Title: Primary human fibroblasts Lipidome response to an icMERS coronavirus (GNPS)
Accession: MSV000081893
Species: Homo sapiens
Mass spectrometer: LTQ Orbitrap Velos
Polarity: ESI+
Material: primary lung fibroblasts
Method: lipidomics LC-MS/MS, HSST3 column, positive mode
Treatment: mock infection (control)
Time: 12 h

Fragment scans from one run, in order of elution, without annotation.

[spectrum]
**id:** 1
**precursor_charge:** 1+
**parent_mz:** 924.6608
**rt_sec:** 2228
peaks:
    171.1374 <15.8>
    227.1997 <100.0>
    283.2625 <16.4>

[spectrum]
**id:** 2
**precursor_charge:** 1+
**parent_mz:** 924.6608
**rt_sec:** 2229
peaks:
    227.1468 <100.0>
    283.2763 <34.1>
    906.6143 <4.2>
    907.7285 <18.9>

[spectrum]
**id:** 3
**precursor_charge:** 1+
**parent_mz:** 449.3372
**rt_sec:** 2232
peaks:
    123.0587 <5.1>
    349.3851 <5.2>
    375.4188 <5.3>
    389.2921 <12.6>
    391.2864 <9.4>
    393.2469 <4.7>
    403.3524 <5.3>
    404.6560 <4.0>
    413.4935 <8.7>
    417.3447 <9.8>
    419.4524 <5.7>
    421.4971 <4.3>
    431.4138 <100.0>
    432.4305 <5.2>
    433.2005 <4.1>

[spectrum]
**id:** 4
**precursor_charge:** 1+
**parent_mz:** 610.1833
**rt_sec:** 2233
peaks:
    149.0444 <16.0>
    167.0549 <4.3>
    221.0835 <24.4>
    239.0941 <15.0>
    281.0504 <12.4>
    285.0089 <25.9>
    299.0609 <20.7>
    344.9755 <4.5>
    355.0688 <100.0>
    400.9835 <9.5>
    415.0354 <9.5>
    418.9942 <7.7>

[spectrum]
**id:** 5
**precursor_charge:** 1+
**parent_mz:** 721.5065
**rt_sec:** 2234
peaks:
    133.0854 <4.3>
    184.0725 <100.0>
    185.0768 <12.3>
    309.2807 <7.3>
    551.3326 <5.2>

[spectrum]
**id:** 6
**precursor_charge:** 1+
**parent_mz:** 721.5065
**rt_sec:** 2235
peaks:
    184.1245 <34.4>
    255.2526 <9.2>
    461.4846 <8.4>
    465.4400 <7.2>
    475.3913 <8.4>
    523.4741 <8.4>
    545.5540 <7.4>
    559.4686 <8.3>
    571.5900 <100.0>
    585.6089 <7.4>
    589.6903 <10.9>
    605.6031 <11.1>
    606.7311 <17.2>
    608.7295 <9.4>
    609.5941 <8.2>
    617.5540 <11.2>
    623.4948 <17.7>
    633.5925 <9.6>
    636.3625 <12.9>
    645.5614 <10.7>
    647.3658 <9.0>
    657.7515 <13.0>
    660.4741 <9.2>
    661.6140 <27.3>
    663.7422 <26.5>
    672.7886 <7.6>
    676.6146 <8.1>
    677.3628 <11.4>
    685.2164 <9.3>
    686.1572 <11.0>
    686.9750 <8.9>
    689.6660 <15.9>
    701.5157 <9.9>
    703.5339 <90.7>
    704.6083 <28.2>
    710.2119 <25.8>

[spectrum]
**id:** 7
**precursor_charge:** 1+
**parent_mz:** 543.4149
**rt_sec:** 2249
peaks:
    277.2109 <9.0>
    281.1296 <11.1>
    375.1711 <5.0>
    388.2805 <8.8>
    389.3368 <20.3>
    431.2331 <68.0>
    431.3350 <100.0>
    469.2846 <4.2>
    472.3721 <5.5>
    487.2950 <74.0>
    500.4041 <39.3>
    528.4349 <5.1>

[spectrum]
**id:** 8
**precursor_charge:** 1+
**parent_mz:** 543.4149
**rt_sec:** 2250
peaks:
    431.3681 <100.0>
    483.2586 <9.3>
    485.4529 <4.3>
    487.3003 <82.0>
    500.4686 <57.1>
    507.5078 <5.9>
    525.4346 <17.1>
    526.4420 <7.2>
    527.2460 <4.4>

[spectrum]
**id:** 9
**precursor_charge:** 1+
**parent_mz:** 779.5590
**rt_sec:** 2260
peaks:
    341.7204 <11.2>
    449.4415 <10.2>
    465.2848 <10.8>
    473.6814 <9.7>
    482.3179 <15.9>
    517.5060 <10.7>
    531.4844 <9.8>
    547.6370 <12.2>
    557.5695 <15.2>
    561.4396 <18.3>
    577.6251 <10.1>
    594.6556 <11.8>
    613.8590 <13.2>
    619.5018 <10.9>
    624.8464 <10.6>
    638.8444 <10.4>
    645.3096 <9.8>
    647.5510 <11.3>
    649.5078 <16.1>
    664.6562 <10.3>
    685.9490 <17.2>
    691.6909 <19.6>
    692.8425 <11.5>
    700.4895 <10.2>
    705.5065 <25.4>
    716.8195 <15.9>
    719.7681 <44.2>
    720.5540 <12.4>
    721.6429 <74.6>
    722.4912 <13.1>
    735.5399 <33.2>
    736.3760 <10.7>
    743.6346 <15.6>
    744.6306 <14.1>
    761.5763 <100.0>
    762.4974 <55.0>

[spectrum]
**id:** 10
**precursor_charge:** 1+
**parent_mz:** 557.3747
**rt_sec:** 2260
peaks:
    239.0823 <8.4>
    295.1450 <28.1>
    389.1864 <21.8>
    445.2488 <100.0>
    501.3112 <37.5>
    557.3741 <4.8>

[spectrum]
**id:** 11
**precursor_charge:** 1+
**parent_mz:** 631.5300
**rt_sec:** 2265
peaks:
    431.3823 <4.1>
    432.3652 <12.5>
    433.3844 <12.1>
    476.4467 <5.6>
    477.4520 <4.2>
    489.4599 <5.9>
    517.4838 <6.7>
    518.4962 <53.6>
    519.4459 <100.0>
    544.5864 <5.6>
    545.5377 <13.4>

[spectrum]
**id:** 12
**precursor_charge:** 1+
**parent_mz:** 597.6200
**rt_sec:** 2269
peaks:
    298.2854 <53.1>
    299.2941 <100.0>
    300.2900 <52.9>
    579.4847 <13.1>
    580.5355 <8.7>

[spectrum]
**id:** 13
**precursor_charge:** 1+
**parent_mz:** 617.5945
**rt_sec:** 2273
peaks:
    227.1380 <58.7>
    227.8835 <6.0>
    255.2568 <100.0>
    283.3549 <12.8>
    291.2308 <4.7>
    320.3859 <39.4>
    321.3831 <6.5>
    341.4028 <4.6>
    359.3275 <4.9>
    371.0728 <5.4>
    385.2196 <6.1>
    411.3557 <4.0>
    426.2657 <4.1>
    465.2634 <4.4>
    505.6183 <6.8>
    517.7783 <6.5>
    528.6950 <5.0>
    530.7722 <7.8>
    541.4669 <8.1>
    555.5594 <6.0>
    557.3539 <14.0>
    559.5313 <25.1>
    561.4930 <14.5>
    573.5797 <5.3>
    581.4824 <10.0>
    585.5367 <5.8>
    599.6273 <46.4>
    600.5246 <29.0>

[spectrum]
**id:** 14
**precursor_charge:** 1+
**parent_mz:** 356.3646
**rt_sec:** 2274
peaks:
    104.0956 <5.2>
    268.0847 <7.9>
    269.0700 <5.6>
    297.2992 <6.9>
    300.3344 <26.8>
    311.3459 <7.9>
    338.3654 <100.0>
    339.3438 <27.8>

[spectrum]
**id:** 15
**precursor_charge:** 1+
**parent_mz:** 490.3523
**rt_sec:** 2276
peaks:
    329.2291 <9.7>
    430.4649 <6.4>
    455.2628 <26.6>
    471.8056 <4.4>
    472.5619 <30.2>
    473.3850 <100.0>

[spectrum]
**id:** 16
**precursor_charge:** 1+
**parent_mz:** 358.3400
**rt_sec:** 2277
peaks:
    245.2054 <4.2>
    246.2636 <8.3>
    299.3011 <15.3>
    323.3241 <6.0>
    340.3431 <100.0>
    341.2745 <36.8>

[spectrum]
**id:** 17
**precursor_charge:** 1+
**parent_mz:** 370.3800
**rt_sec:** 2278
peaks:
    128.9468 <12.2>
    147.0086 <7.3>
    203.2583 <4.2>
    241.0724 <12.3>
    259.1657 <45.4>
    335.3256 <9.8>
    355.0492 <100.0>
    355.9883 <4.7>

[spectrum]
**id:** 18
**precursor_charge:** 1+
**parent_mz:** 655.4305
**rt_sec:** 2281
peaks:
    255.2426 <8.7>
    297.2706 <15.5>
    307.3490 <7.7>
    333.2938 <8.1>
    358.1329 <9.6>
    359.3240 <8.8>
    380.3326 <8.4>
    398.3757 <26.2>
    427.3750 <7.7>
    465.5703 <12.2>
    466.5083 <8.4>
    481.5524 <6.8>
    483.3845 <15.6>
    484.5542 <9.2>
    505.4706 <6.7>
    509.4167 <10.0>
    521.7520 <11.5>
    523.4653 <8.8>
    524.9602 <39.3>
    535.6881 <12.7>
    543.5391 <12.3>
    557.5356 <7.1>
    567.5488 <11.8>
    579.5389 <16.5>
    581.4793 <12.2>
    595.4706 <26.8>
    596.4833 <7.4>
    597.5856 <44.3>
    599.3606 <100.0>
    609.7581 <9.8>
    611.5724 <10.5>
    613.4855 <7.9>
    619.5123 <20.9>
    623.6175 <18.0>
    637.5826 <66.8>
    638.4618 <73.1>

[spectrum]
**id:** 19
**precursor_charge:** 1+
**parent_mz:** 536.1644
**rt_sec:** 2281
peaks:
    149.0443 <49.8>
    167.0549 <15.4>
    221.0834 <9.7>
    223.0628 <9.9>
    239.0939 <6.2>
    281.0502 <58.2>
    299.0608 <100.0>
    326.9647 <5.1>
    341.0165 <9.2>
    344.9751 <19.6>
    359.0273 <14.8>
    415.0351 <45.1>

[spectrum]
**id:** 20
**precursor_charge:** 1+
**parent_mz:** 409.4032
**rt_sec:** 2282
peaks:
    95.0854 <61.5>
    97.1010 <66.8>
    99.0804 <14.0>
    107.0855 <8.0>
    109.1010 <100.0>
    111.1166 <71.6>
    113.0956 <8.3>
    114.0912 <18.0>
    121.1012 <14.7>
    123.1165 <92.6>
    125.0955 <10.0>
    125.1322 <26.6>
    127.1115 <11.9>
    135.1165 <13.6>
    137.1321 <51.4>
    141.1273 <15.7>
    143.0808 <18.8>
    149.1319 <21.2>
    151.1476 <47.6>
    154.1222 <10.5>
    163.1480 <10.0>
    165.1631 <30.8>
    171.1487 <24.7>
    177.1629 <9.8>
    179.1794 <9.9>
    181.1578 <7.2>
    183.1742 <11.1>
    191.1777 <11.8>
    193.1941 <8.9>
    197.1894 <7.2>
    207.2104 <7.8>
    225.2213 <7.8>
    349.3442 <6.9>
    353.2452 <13.3>
    367.2207 <6.9>
    391.3930 <17.7>

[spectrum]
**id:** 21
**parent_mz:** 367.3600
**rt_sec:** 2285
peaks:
    109.1342 <4.7>
    111.0568 <7.0>
    123.1055 <9.3>
    125.1068 <4.2>
    137.1355 <9.4>
    139.1791 <4.8>
    149.1460 <7.0>
    165.1797 <4.3>
    177.2240 <4.4>
    205.2048 <4.4>
    291.3170 <5.8>
    311.2177 <14.7>
    331.3634 <28.1>
    339.3608 <6.1>
    349.3768 <100.0>

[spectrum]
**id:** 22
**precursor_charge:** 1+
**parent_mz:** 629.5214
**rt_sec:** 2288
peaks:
    363.2731 <1.8>
    431.3354 <20.6>
    461.3334 <3.1>
    475.3978 <7.1>
    487.3979 <3.0>
    517.3959 <40.5>
    543.4598 <8.4>
    614.4970 <1.8>
    629.5200 <100.0>

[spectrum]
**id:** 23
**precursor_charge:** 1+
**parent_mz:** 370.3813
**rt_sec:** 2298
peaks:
    124.1473 <4.2>
    323.3480 <10.8>
    334.3140 <16.0>
    352.3884 <100.0>
    353.3416 <6.1>

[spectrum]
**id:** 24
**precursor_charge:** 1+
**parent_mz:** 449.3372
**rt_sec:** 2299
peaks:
    123.1460 <4.4>
    389.3845 <13.0>
    391.4613 <8.1>
    393.3503 <6.2>
    417.4801 <4.8>
    419.4145 <28.1>
    431.4335 <100.0>
    432.4131 <8.7>
    433.2155 <6.8>

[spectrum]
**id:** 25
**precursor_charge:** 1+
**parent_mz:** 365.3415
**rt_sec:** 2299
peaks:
    95.0854 <52.3>
    97.1010 <36.5>
    109.0646 <12.6>
    109.1010 <77.6>
    111.0802 <17.3>
    111.1165 <31.4>
    113.0595 <100.0>
    121.1009 <12.3>
    123.0801 <32.8>
    123.1165 <84.3>
    125.1320 <12.3>
    127.0750 <37.8>
    135.1165 <12.9>
    137.0957 <38.5>
    137.1321 <70.2>
    141.0906 <29.6>
    149.1321 <13.6>
    151.1112 <29.0>
    151.1476 <57.0>
    155.1062 <30.9>
    165.1269 <20.4>
    165.1633 <31.5>
    169.1217 <23.5>
    179.1424 <22.8>
    179.1787 <22.2>
    183.1372 <16.8>
    193.1581 <15.6>
    193.1944 <16.5>
    197.1527 <16.6>
    207.1739 <13.0>
    211.1684 <12.0>
    221.1891 <13.0>
    294.2782 <29.4>
    295.2821 <15.7>
    319.3357 <27.3>
    347.3294 <26.9>

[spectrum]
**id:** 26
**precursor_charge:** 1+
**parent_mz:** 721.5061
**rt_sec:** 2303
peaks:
    184.0727 <100.0>
    185.0758 <9.4>
    213.1471 <12.0>
    309.2782 <17.0>
    310.2819 <11.2>
    369.3503 <6.4>
    437.1987 <5.0>
    465.2329 <4.8>

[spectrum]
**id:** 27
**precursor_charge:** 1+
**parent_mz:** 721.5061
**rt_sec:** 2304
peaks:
    184.0594 <24.3>
    309.3071 <24.2>
    310.3285 <17.3>
    353.3069 <76.1>
    369.3874 <25.4>
    419.3413 <14.5>
    498.9134 <15.6>
    535.4514 <14.2>
    547.5623 <14.5>
    577.6754 <19.7>
    591.5620 <19.7>
    597.6155 <20.6>
    606.7238 <33.9>
    609.5497 <19.7>
    619.5961 <27.3>
    623.6920 <25.4>
    633.5309 <16.5>
    636.3638 <22.3>
    637.3975 <13.9>
    640.6237 <41.3>
    643.2393 <13.7>
    645.6846 <15.2>
    657.6724 <16.3>
    661.6764 <72.1>
    662.5149 <22.0>
    663.6370 <41.1>
    672.6819 <17.2>
    677.7052 <27.4>
    678.4364 <17.5>
    685.6125 <38.6>
    686.4854 <19.2>
    689.8114 <21.8>
    702.8796 <44.9>
    703.6646 <100.0>
    704.5499 <45.8>
    705.5848 <18.9>

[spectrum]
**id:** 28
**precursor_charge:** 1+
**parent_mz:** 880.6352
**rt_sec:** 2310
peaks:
    227.1765 <100.0>
    255.3002 <4.1>
    283.2163 <16.9>
    793.5944 <6.5>
    862.4858 <4.6>
    863.6302 <19.2>

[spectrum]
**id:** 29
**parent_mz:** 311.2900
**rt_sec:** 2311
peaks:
    255.3125 <15.1>
    293.2227 <100.0>

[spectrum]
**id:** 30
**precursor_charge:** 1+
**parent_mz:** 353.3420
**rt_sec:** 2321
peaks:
    97.1115 <5.9>
    109.1172 <5.4>
    123.0653 <9.2>
    125.0701 <5.3>
    151.1740 <5.3>
    166.9838 <7.1>
    191.1374 <7.8>
    209.1863 <4.8>
    227.2497 <5.2>
    239.2991 <11.7>
    255.2107 <5.3>
    297.3241 <5.6>
    311.3047 <5.1>
    317.2968 <19.8>
    335.3012 <100.0>
    336.3395 <10.6>
